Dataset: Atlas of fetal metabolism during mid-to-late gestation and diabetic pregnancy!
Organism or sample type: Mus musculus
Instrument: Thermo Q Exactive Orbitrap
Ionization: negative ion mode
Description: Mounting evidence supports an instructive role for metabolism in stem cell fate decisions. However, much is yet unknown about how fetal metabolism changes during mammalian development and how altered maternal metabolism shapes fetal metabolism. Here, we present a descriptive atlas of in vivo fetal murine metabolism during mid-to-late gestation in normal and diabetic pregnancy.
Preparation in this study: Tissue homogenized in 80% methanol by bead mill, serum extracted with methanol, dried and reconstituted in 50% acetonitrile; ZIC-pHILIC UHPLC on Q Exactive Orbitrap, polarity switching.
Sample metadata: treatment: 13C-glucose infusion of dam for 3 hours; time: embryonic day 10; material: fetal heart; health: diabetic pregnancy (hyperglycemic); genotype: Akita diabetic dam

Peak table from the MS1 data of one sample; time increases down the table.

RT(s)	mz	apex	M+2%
559	159.0650	3.2e4	-
559	142.0496	3.2e4	-
559	89.0414	2.8e4	-
559	121.0428	2.2e4	-
559	203.0086	1.9e4	-
562	266.9671	4.7e5	13
562	510.8582	4.2e5	-
562	171.9995	3.1e5	-
562	289.0324	2.8e5	21
562	608.8350	2.4e5	-
562	269.9771	2.1e5	-
562	131.0335	1.8e5	-
562	364.9434	1.4e5	-
562	229.0707	8.8e4	-
562	804.7874	7.5e4	-
562	224.0189	7.1e4	-
562	126.0182	6.9e4	-
562	367.9535	6.6e4	-
562	624.7993	5.9e4	-
562	288.9277	5.4e4	-
562	534.8024	5.3e4	-
562	241.2165	3.6e4	-
562	162.0183	2.8e4	-
562	722.7785	2.7e4	-
562	699.9635	2.6e4	-
565	258.9771	3.2e5	-
565	356.9539	2.9e5	-
565	402.9674	2.6e5	-
565	377.0118	1.5e5	-
565	314.0181	1.5e5	-
565	387.0090	1.4e5	20
565	190.9505	1.3e5	-
565	128.9839	1.2e5	-
565	250.9625	9.5e4	-
565	454.9304	8.5e4	-
565	80.9638	7.9e4	-
565	182.9545	7.6e4	-
565	380.0220	7.4e4	-
565	484.9857	5.4e4	-
565	406.0913	5.2e4	-
565	552.9071	5.2e4	-
565	500.9442	5.2e4	-
565	428.8558	4.3e4	-
565	190.0133	4.1e4	-
565	200.0190	4.0e4	-
565	379.0177	3.8e4	-
565	169.0131	3.2e4	-
565	378.9576	3.2e4	-
565	182.9798	3.1e4	-
565	414.8852	3.1e4	-
565	312.9769	2.5e4	-
565	233.0195	2.5e4	-
565	157.0604	1.9e4	-
565	141.0907	1.8e4	-
568	568.0561	4.6e5	-
568	361.0073	3.0e5	-
568	415.0355	1.8e5	-
568	423.0214	1.3e5	-
568	466.9984	1.3e5	-
568	504.0099	1.3e5	-
568	601.9865	1.0e5	-
568	574.0761	9.1e4	-
568	285.0297	5.4e4	-
568	304.9817	4.9e4	-
568	632.7796	4.7e4	-
568	182.8971	4.6e4	-
568	576.0824	4.6e4	-
568	234.0035	4.6e4	-
568	171.0652	4.4e4	-
568	283.5247	3.9e4	-
568	663.0233	3.6e4	-
568	283.0229	3.4e4	-
568	207.0239	3.1e4	-
568	90.0263	3.1e4	-
568	826.7690	3.0e4	-
568	97.0279	2.4e4	-
568	819.9216	2.3e4	-
572	280.9810	4.5e5	-
572	195.9910	4.3e5	-
572	567.0526	4.0e5	-
572	391.0259	3.9e5	-
572	570.0627	2.5e5	-
572	124.0060	1.6e5	-
572	334.8788	1.6e5	-
572	404.0128	1.3e5	-
572	425.0797	1.2e5	-
572	203.0186	8.2e4	-
572	630.8174	7.7e4	-
572	282.0196	7.0e4	-
572	293.9684	6.5e4	-
572	152.0009	6.2e4	-
572	728.7941	5.4e4	-
572	163.0137	5.1e4	-
572	184.0006	5.0e4	-
572	103.9975	4.9e4	-
572	426.9127	3.9e4	-
572	228.9804	3.9e4	-
572	523.0560	3.5e4	-
572	135.0345	3.5e4	-
572	178.9021	3.1e4	-
572	326.9724	2.7e4	-
572	91.0297	2.4e4	-
572	424.9495	2.3e4	-
572	279.0140	2.1e4	-
572	404.0521	2.1e4	-
572	730.7575	2.0e4	-
575	197.0193	1.2e5	-
575	95.0236	9.6e4	-
575	367.0160	5.2e4	-
575	432.8552	4.7e4	-
575	221.0294	3.8e4	-
575	536.0673	3.8e4	-
575	166.9741	3.7e4	-
575	232.9788	3.3e4	-
575	211.0004	3.2e4	-
575	112.0389	2.5e4	-
575	171.9874	2.3e4	-
575	174.9805	2.1e4	-
575	156.0654	1.9e4	-
579	362.0499	2.9e5	19
579	201.9805	2.0e5	-
579	164.9850	6.5e4	-
579	319.0426	6.4e4	-
579	460.0265	5.5e4	-
579	365.0597	5.0e4	-
579	213.0066	5.0e4	-
579	417.0196	4.0e4	-
579	135.0108	3.9e4	-
579	153.0292	2.8e4	-
579	112.9978	2.1e4	-
582	175.0348	3.7e5	-
582	176.0382	1.6e5	-
582	132.0288	1.4e5	-
582	402.9939	1.1e5	-
582	273.0125	1.0e5	-
582	210.0033	9.8e4	-
582	177.0417	8.1e4	-
582	527.9558	7.1e4	-
582	182.0198	6.5e4	-
582	180.9801	6.1e4	-
582	138.0295	5.6e4	-
582	407.0091	5.5e4	-
582	370.9890	4.4e4	-
582	603.9639	4.1e4	-
582	250.0098	3.9e4	-
582	426.0215	3.8e4	-
582	274.0160	3.7e4	-
582	500.9709	2.9e4	-
582	230.9960	2.8e4	-
582	222.0071	2.7e4	-
582	179.0200	2.7e4	-
582	508.9966	2.6e4	-
582	184.9514	2.5e4	-
582	178.0451	2.4e4	-
582	238.0099	2.2e4	-
582	250.8555	2.1e4	-
582	185.1537	2.0e4	-
582	99.0071	2.0e4	-
582	134.0356	1.9e4	-
582	139.0057	1.9e4	-
582	723.9143	1.7e4	-
582	285.2699	1.4e4	-
585	505.9868	4.0e5	10
585	262.0319	3.8e5	-
585	363.0187	3.4e5	-
585	360.0086	1.9e5	-
585	454.9752	1.9e5	-
585	263.0353	1.3e5	-
585	460.9953	1.1e5	-
585	264.0386	1.1e5	-
585	182.9341	9.2e4	-
585	317.0981	8.7e4	-
585	456.9815	6.6e4	-
585	87.0073	6.2e4	-
585	415.0749	6.2e4	-
585	457.9853	6.0e4	-
585	362.0152	5.5e4	-
585	574.9341	5.2e4	-
585	231.0865	4.9e4	-
585	263.4747	4.8e4	-
585	194.9730	4.2e4	-
585	552.9518	3.7e4	-
585	467.0432	3.7e4	-
585	580.9542	3.6e4	-
585	672.9109	3.0e4	-
585	295.0850	2.6e4	-
585	346.9470	1.7e4	-
589	155.0084	1.7e5	-
589	154.9972	1.5e5	-
589	182.9875	8.1e4	-
589	197.0080	4.7e4	-
589	476.9570	4.0e4	-
589	204.0041	2.9e4	-
589	384.9451	2.6e4	-
589	286.9682	2.3e4	-
589	259.0816	1.7e4	-
589	632.1712	1.7e4	-
592	225.0143	2.5e5	8
592	136.0138	2.1e5	-
592	209.0192	1.3e5	-
